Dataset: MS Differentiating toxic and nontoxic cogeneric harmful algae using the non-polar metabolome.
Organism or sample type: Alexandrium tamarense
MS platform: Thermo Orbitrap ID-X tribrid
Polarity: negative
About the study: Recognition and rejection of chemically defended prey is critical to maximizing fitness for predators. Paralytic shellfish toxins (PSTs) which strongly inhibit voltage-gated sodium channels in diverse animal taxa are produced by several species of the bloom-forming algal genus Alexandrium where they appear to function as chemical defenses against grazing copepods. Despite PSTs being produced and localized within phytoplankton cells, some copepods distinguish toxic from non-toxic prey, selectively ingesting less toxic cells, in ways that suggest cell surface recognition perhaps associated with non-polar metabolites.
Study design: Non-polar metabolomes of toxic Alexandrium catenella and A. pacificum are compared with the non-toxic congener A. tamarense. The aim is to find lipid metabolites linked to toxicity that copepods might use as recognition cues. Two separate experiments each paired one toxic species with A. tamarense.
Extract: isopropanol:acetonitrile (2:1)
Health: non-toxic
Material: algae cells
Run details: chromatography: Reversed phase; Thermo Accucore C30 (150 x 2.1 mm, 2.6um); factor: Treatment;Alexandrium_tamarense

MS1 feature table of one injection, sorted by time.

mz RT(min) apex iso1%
782.470 2.26 3.8e5 48
800.532 2.26 3.2e5 53
703.145 2.26 2.3e5 54
581.140 2.26 2.2e5 -
894.498 2.26 1.4e5 -
713.389 2.26 1.3e5 -
641.406 2.26 1.1e5 -
241.011 2.26 9.0e4 -
683.032 2.26 9.0e4 -
982.552 2.26 8.9e4 -
691.373 2.26 7.8e4 -
911.442 2.27 2.5e5 54
797.449 2.27 2.3e5 43
895.447 2.27 2.0e5 49
723.417 2.27 1.8e5 -
430.318 2.27 1.5e5 -
901.478 2.27 1.1e5 -
970.627 2.27 1.0e5 56
544.296 2.27 1.0e5 -
1265.983 2.27 9.6e4 -
913.458 2.28 2.9e5 45
755.884 2.28 1.8e5 -
759.542 2.28 1.6e5 57
1033.539 2.28 1.4e5 71
622.417 2.28 1.2e5 -
505.011 2.28 1.2e5 -
727.439 2.28 1.1e5 -
358.994 2.28 1.0e5 -
204.989 2.28 9.7e4 -
893.494 2.29 2.6e5 -
667.410 2.29 2.1e5 -
684.388 2.29 1.4e5 -
897.463 2.29 1.4e5 -
863.589 2.29 1.3e5 -
353.004 2.29 1.1e5 -
702.480 2.29 1.0e5 -
716.423 2.29 9.5e4 -
273.017 2.29 9.5e4 -
368.999 2.29 9.3e4 -
332.998 2.29 8.7e4 -
435.007 2.29 7.9e4 -
959.447 2.30 3.3e5 59
817.430 2.30 3.1e5 -
941.437 2.30 2.5e5 58
799.464 2.30 2.5e5 62
907.510 2.30 2.0e5 -
943.451 2.30 1.9e5 76
897.445 2.30 1.7e5 71
967.545 2.30 1.6e5 -
1025.489 2.30 1.6e5 65
781.454 2.30 1.5e5 -
819.427 2.30 1.3e5 -
194.989 2.30 1.2e5 -
824.500 2.30 1.1e5 -
717.425 2.30 9.7e4 -
1067.123 2.30 9.7e4 -
779.438 2.30 9.4e4 -
433.012 2.30 9.0e4 -
399.009 2.30 9.0e4 -
752.446 2.30 9.0e4 -
367.020 2.30 8.8e4 -
835.441 2.31 4.9e5 44
761.461 2.31 3.6e5 42
835.488 2.31 3.0e5 64
379.234 2.31 2.4e5 -
271.228 2.31 2.4e5 -
630.383 2.31 2.3e5 -
755.382 2.31 2.2e5 -
989.549 2.31 1.8e5 65
471.333 2.31 1.5e5 -
885.501 2.31 1.4e5 -
409.263 2.31 1.3e5 -
637.306 2.31 1.3e5 -
524.360 2.31 1.2e5 -
741.354 2.31 1.2e5 -
931.471 2.31 1.2e5 -
333.229 2.31 1.2e5 -
552.369 2.31 1.1e5 -
1127.705 2.31 1.1e5 103
351.008 2.31 9.4e4 -
305.023 2.31 9.0e4 -
756.423 2.31 8.2e4 -
328.127 2.31 7.8e4 -
819.446 2.32 4.3e5 37
807.451 2.32 4.0e5 -
449.312 2.32 3.2e5 -
899.461 2.32 2.7e5 -
437.268 2.32 2.1e5 -
428.159 2.32 2.0e5 -
502.376 2.32 1.7e5 -
561.273 2.32 1.6e5 -
643.421 2.32 1.4e5 52
487.020 2.32 1.4e5 -
437.258 2.32 1.4e5 -
425.164 2.32 1.3e5 -
446.133 2.32 1.2e5 -
964.580 2.32 1.1e5 -
901.457 2.32 9.9e4 -
1088.957 2.32 9.9e4 -
479.091 2.32 9.7e4 -
